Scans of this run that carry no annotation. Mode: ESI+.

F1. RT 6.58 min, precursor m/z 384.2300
TOP, 50-100%:
302.0129; 133.0922; 103.0412
HIGH, 20-50%:
364.0584; 353.2044; 346.0197; 339.2129; 333.1797; 328.0901; 327.2143; 324.0087; 280.1140; 277.3090; 135.0923; 113.0725; 104.0452; 87.0404
MID, 5-20%:
371.2064; 367.0049; 309.0476; 290.8376; 283.7214; 224.0063; 134.0064; 131.0579; 102.0595
LOW, 0-5%:
309.6988; 112.8858

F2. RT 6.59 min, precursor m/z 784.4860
TOP, 50-100%:
784.4841
HIGH, 20-50%:
768.4680; 767.4581
MID, 5-20%:
769.4541
LOW, 0-5%:
781.1433; 770.5009; 723.4288; 691.0311; 680.4191; 617.3634; 545.0807; 441.2613; 397.2289; 371.2195; 356.2456; 353.2021; 309.1983; 265.1662; 134.0790; 133.0835; 102.0543

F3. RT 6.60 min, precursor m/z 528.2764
TOP, 50-100%:
110.0695
MID, 5-20%:
438.2337; 437.2279; 397.1841; 392.1819; 383.1606; 332.2170; 324.1399; 306.1202; 296.1563; 288.1015; 132.0944; 111.0766; 95.0589
LOW, 0-5%:
526.1879; 512.2216; 439.7272; 435.1793; 433.2073; 388.1732; 353.6664; 350.0627; 316.1245; 279.1360; 130.0634; 122.0718

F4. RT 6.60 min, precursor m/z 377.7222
TOP, 50-100%:
103.0368
MID, 5-20%:
376.0974; 375.8824; 371.2154; 342.0176; 338.1243; 328.1122; 309.2049; 297.1222; 292.8357; 133.0831; 130.0570; 113.0565; 110.0797; 104.0483; 102.0548
LOW, 0-5%:
375.7428; 93.0878

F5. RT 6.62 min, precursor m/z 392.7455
TOP, 50-100%:
133.0829; 103.0363
HIGH, 20-50%:
283.1753
MID, 5-20%:
390.4321; 328.2931; 327.1933; 309.1930; 307.1783; 290.1467; 289.1666; 284.1602; 278.3093; 221.1362; 177.0997; 134.0900; 132.8986; 131.0618; 117.0870; 104.0426; 89.0543; 87.0358
LOW, 0-5%:
353.2067; 341.1735; 330.1682; 326.8687; 265.1582

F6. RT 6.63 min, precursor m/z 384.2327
TOP, 50-100%:
133.0882; 103.0358
HIGH, 20-50%:
102.0795
MID, 5-20%:
374.0807; 335.0109; 334.8895; 327.2030; 318.1300; 305.9028; 283.1659; 282.1149; 258.0158; 221.1369; 204.1538; 153.0484; 134.0734; 133.9628; 132.0719; 89.0741
LOW, 0-5%:
341.9898; 337.3459; 309.9495; 117.0856

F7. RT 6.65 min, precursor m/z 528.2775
TOP, 50-100%:
110.0686
HIGH, 20-50%:
437.2295
MID, 5-20%:
397.6743; 397.1804; 324.1313; 306.1266; 132.1013; 95.0603
LOW, 0-5%:
525.2199; 490.2614; 482.1741; 441.2031; 438.2382; 406.1920; 362.6628; 352.1573; 350.6646; 349.6505; 332.2073; 316.1244; 308.0230; 297.2159; 138.0665; 134.0632; 93.0345

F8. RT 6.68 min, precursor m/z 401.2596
TOP, 50-100%:
133.0868; 103.0367
HIGH, 20-50%:
353.2220; 297.1589; 283.1690; 248.0840
MID, 5-20%:
396.9167; 394.2249; 382.1796; 371.2791; 360.1157; 356.2030; 349.2002; 339.1770; 328.1620; 327.1813; 320.8679; 312.9977; 309.1764; 307.1594; 298.8522; 284.1752; 265.1644; 134.0789; 131.0756; 115.0672; 113.0763; 89.0517

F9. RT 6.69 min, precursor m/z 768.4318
TOP, 50-100%:
768.4262
HIGH, 20-50%:
103.0367
MID, 5-20%:
751.4079; 431.9037; 418.1657; 397.2448; 328.0638
LOW, 0-5%:
719.8444; 705.3597; 661.4196; 652.2916; 646.3187; 554.1017; 504.1216; 502.1008; 471.2701; 455.2339; 417.8292; 412.2241; 398.2248; 390.9902; 354.2060; 353.2088; 348.9354; 323.1653; 311.1971; 296.0232; 121.0442

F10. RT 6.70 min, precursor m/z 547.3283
TOP, 50-100%:
103.0331
HIGH, 20-50%:
545.0748; 514.2996; 502.9995; 485.2425; 484.9361; 482.1151; 457.8910; 453.9301; 449.9666; 435.8976; 430.9771; 430.8482; 427.2524; 409.0920; 408.9719; 402.3219; 389.9013; 373.8961; 362.8930; 354.0700; 342.0197; 333.0488; 320.8934; 310.9800; 289.0061; 167.0668; 110.0615

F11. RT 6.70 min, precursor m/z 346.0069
TOP, 50-100%:
302.0080
HIGH, 20-50%:
303.0348; 114.9736; 113.1019; 111.0855
MID, 5-20%:
344.1209; 320.9881; 317.1423; 312.2420; 299.0542; 298.9235; 296.7852; 267.1264; 259.0363; 258.0471; 257.0192; 252.0641; 148.0616; 121.9977; 117.9690; 109.0427; 99.9404; 95.0522

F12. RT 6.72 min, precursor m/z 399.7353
TOP, 50-100%:
103.0360
HIGH, 20-50%:
397.2364; 353.2129; 346.0212; 309.1914; 302.0103; 283.1616; 133.0842
MID, 5-20%:
398.2323; 383.1821; 382.0086; 370.9298; 367.1039; 354.2267; 352.7974; 347.1775; 330.2568; 319.0127; 303.9431; 303.0131; 285.0316; 269.0567; 113.0599; 112.0951
LOW, 0-5%:
383.3672; 362.1547; 243.1981; 108.9298

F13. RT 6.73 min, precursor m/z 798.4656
TOP, 50-100%:
798.4622; 782.4554; 103.0377
HIGH, 20-50%:
781.4153; 622.1469; 614.0230; 548.8798; 548.1153; 543.2946; 512.0737; 434.9211; 301.1497; 295.1876; 267.1164; 133.0846
MID, 5-20%:
783.4332; 782.6978; 719.4958; 662.6941; 653.7022; 647.9126; 641.8661; 606.9141; 441.2638; 353.2005; 323.1782; 307.1643; 267.7870

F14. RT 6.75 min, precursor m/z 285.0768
TOP, 50-100%:
285.0768
MID, 5-20%:
257.0763; 125.0140
LOW, 0-5%:
259.7293; 259.1125; 258.0753; 255.0546; 206.0756; 186.9575; 163.0651; 152.9912; 149.9477; 144.0623; 128.0519; 119.0639; 117.0707; 116.0379; 115.0241; 104.0486; 91.0460

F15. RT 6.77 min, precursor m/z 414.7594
TOP, 50-100%:
283.1730; 133.0901; 103.0328
HIGH, 20-50%:
356.2260; 354.2221; 353.2588; 327.1860; 324.0541; 314.9905; 310.1965; 297.1597; 115.0729; 107.0627
MID, 5-20%:
374.3076; 333.0371; 325.2833; 325.0674; 292.0944; 284.1830; 283.0369; 134.0800; 131.0860; 123.9842
LOW, 0-5%:
321.2006

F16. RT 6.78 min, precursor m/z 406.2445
TOP, 50-100%:
103.0364
HIGH, 20-50%:
350.8844; 300.0934; 298.2013; 283.1894; 269.9920; 268.1191; 134.0906; 133.0864; 113.0645; 107.0779; 105.0650
MID, 5-20%:
371.3665; 371.0557; 345.9964; 345.0279; 264.0518; 114.0492

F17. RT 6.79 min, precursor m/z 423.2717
TOP, 50-100%:
133.0823
MID, 5-20%:
406.2517; 401.8677; 398.2430; 397.2627; 391.1898; 380.0341; 372.0820; 365.9734; 353.2274; 333.1785; 333.0461; 327.1964; 321.1321; 311.1964; 309.1844; 305.1572; 294.9861; 291.8626; 290.8950; 284.1780; 270.9255; 265.1523; 151.0594; 148.8621; 89.0536

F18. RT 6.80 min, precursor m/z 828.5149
TOP, 50-100%:
828.5097
HIGH, 20-50%:
812.4811; 811.4834
MID, 5-20%:
814.5439; 813.4916; 812.7988; 718.8838; 674.8486; 663.4043; 661.4227; 576.1649; 569.9099; 562.0079; 529.3195; 460.2834; 429.8399; 420.0163; 390.9773; 385.9990; 371.2703
LOW, 0-5%:
763.7588; 723.4747; 612.8878; 526.5964; 513.8915; 495.0048; 391.0674; 328.9533

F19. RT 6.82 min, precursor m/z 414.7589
TOP, 50-100%:
177.1082; 133.0891
HIGH, 20-50%:
375.6760; 371.2247; 327.1914; 283.1779; 117.0869; 104.0446; 103.0449; 89.0538
MID, 5-20%:
401.2834; 399.2520; 399.1727; 393.1286; 391.1386; 387.1039; 370.0280; 354.1991; 341.2042; 316.0650; 312.3402; 309.1689; 295.1728; 284.1664; 265.1698; 126.0090; 119.0648; 110.0602

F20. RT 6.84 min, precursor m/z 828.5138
TOP, 50-100%:
828.5070
HIGH, 20-50%:
812.4835; 811.4971; 133.0828
MID, 5-20%:
814.4544; 813.4737; 811.7737; 767.4715; 673.8029; 661.3659; 648.9886; 635.3972; 630.9072; 615.8497; 603.7862; 598.7897; 595.0282; 528.3328; 519.8593; 506.2475; 489.9142; 486.0253; 430.1710; 398.8524; 354.2246; 311.2278; 285.0728; 117.0864

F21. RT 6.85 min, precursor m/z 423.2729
TOP, 50-100%:
133.0806
HIGH, 20-50%:
353.2229; 309.1967; 283.1661; 89.0584
MID, 5-20%:
419.8409; 416.2367; 415.2646; 401.2848; 399.2498; 398.2502; 397.2299; 395.1597; 328.1879; 327.1974; 310.1925; 288.0174; 287.1653; 283.2856; 281.7331; 265.1649; 131.0615; 126.1250; 117.0856; 91.0722

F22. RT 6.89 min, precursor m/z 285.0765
TOP, 50-100%:
285.0772
MID, 5-20%:
257.0780; 194.0906; 143.0880; 116.0422
LOW, 0-5%:
271.0323; 259.0724; 257.1898; 255.0652; 154.0351; 152.0196; 131.0656; 118.0597; 117.0471; 112.9450; 89.0331; 51.0136

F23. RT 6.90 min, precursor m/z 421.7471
TOP, 50-100%:
133.0842; 103.0326
HIGH, 20-50%:
397.2241; 310.9865; 309.2425; 283.1605; 177.1288; 113.0575
MID, 5-20%:
420.0609; 381.0401; 380.8051; 371.2102; 367.0235; 363.6610; 358.1939; 353.2142; 347.7826; 328.2147; 327.8981; 327.2406; 310.7847; 300.0786; 298.8322; 143.0160; 134.0933; 102.9637

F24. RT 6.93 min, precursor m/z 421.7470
TOP, 50-100%:
103.0364
HIGH, 20-50%:
386.1917; 353.2059; 347.0052; 339.1545; 321.0056; 313.8832; 311.2348; 303.9513; 288.8911; 130.9792; 120.0780; 119.0879; 112.0901
MID, 5-20%:
345.8896; 307.0743; 283.1854; 102.9010; 49.9865

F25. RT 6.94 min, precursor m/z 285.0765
TOP, 50-100%:
285.0757
MID, 5-20%:
125.0090
LOW, 0-5%:
283.0071; 254.8214; 121.9799; 119.0648; 117.0713; 116.0387; 108.1222; 106.0587; 97.9330; 91.0468; 90.0603

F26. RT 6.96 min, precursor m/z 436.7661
TOP, 50-100%:
133.0784
HIGH, 20-50%:
392.9182; 377.2405; 366.8178; 357.8803; 353.3020; 309.1995; 289.9553; 283.1903; 281.0869; 103.0299
MID, 5-20%:
418.9902; 405.2467; 378.1696; 352.1964; 332.9015; 329.6596; 329.1433; 300.9195; 284.1982

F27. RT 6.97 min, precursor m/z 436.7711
TOP, 50-100%:
133.0852
HIGH, 20-50%:
393.2011; 391.0450; 369.1023; 352.8191; 324.7831; 308.1454; 296.1708; 291.1829; 134.0819; 131.0670; 104.0268; 103.0344; 97.0555
MID, 5-20%:
435.2456; 412.8712; 373.8744; 371.2140; 370.9205; 369.7633; 367.2232; 341.2842; 335.0732; 327.2057; 309.1819; 302.8767; 285.1788; 284.9475

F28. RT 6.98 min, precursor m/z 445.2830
TOP, 50-100%:
133.0850; 89.0513
HIGH, 20-50%:
397.2332; 355.2173; 328.1973; 327.1956; 309.7703; 282.1195; 252.0680; 177.1132; 134.0791
MID, 5-20%:
442.2670; 373.2195; 354.3152; 338.8598; 310.8846; 309.1797; 283.2097; 261.0307; 256.8849; 221.1452; 164.0033; 117.0834; 110.0682; 70.0006

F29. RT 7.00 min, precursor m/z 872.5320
TOP, 50-100%:
858.5042; 857.4792; 719.8482; 674.9689; 668.2985; 657.9936; 623.9709; 441.2774; 436.1840; 410.8746; 399.2653; 396.3180; 134.0828
HIGH, 20-50%:
855.5963; 855.1989; 776.7869; 766.7965; 762.9537; 709.9099; 666.7690; 630.8175; 529.1437; 433.8783; 360.0923; 280.1559
MID, 5-20%:
531.4263; 359.9352

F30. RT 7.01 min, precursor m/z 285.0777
TOP, 50-100%:
285.0771
LOW, 0-5%:
259.0946; 258.0793; 257.0791; 241.0651; 193.1096; 140.0001; 129.8799; 127.0502; 126.0074; 125.0104; 122.9890; 118.0898; 116.0408; 105.0595

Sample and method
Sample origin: Homo sapiens
Mass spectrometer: micrOTOF-Q II
Study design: Hospitalized patients with moderate or severe COVID-19 were enrolled in a randomized trial of chloroquine plus placebo versus chloroquine plus colchicine. Blood samples were profiled by LC-MS metabolomics to describe the clinical profile and systemic inflammation.
Preparation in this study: Venous blood extracted with acetonitrile-methanol (1:1); reverse phase C18 LC, electrospray positive mode on a micrOTOF-Q II.
This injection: clinical group: COVID-19 (SARS-CoV-2), hospitalized; material: blood; extract: acetonitrile-methanol (1:1); method: reverse phase C18, ESI positive, micrOTOF-Q II
Data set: Randomized clinical trial for the treatment of moderate to severe cases of the disease caused by the new coronavirus-2019 with chloroquine and placebo versus chloroquine and colchicine
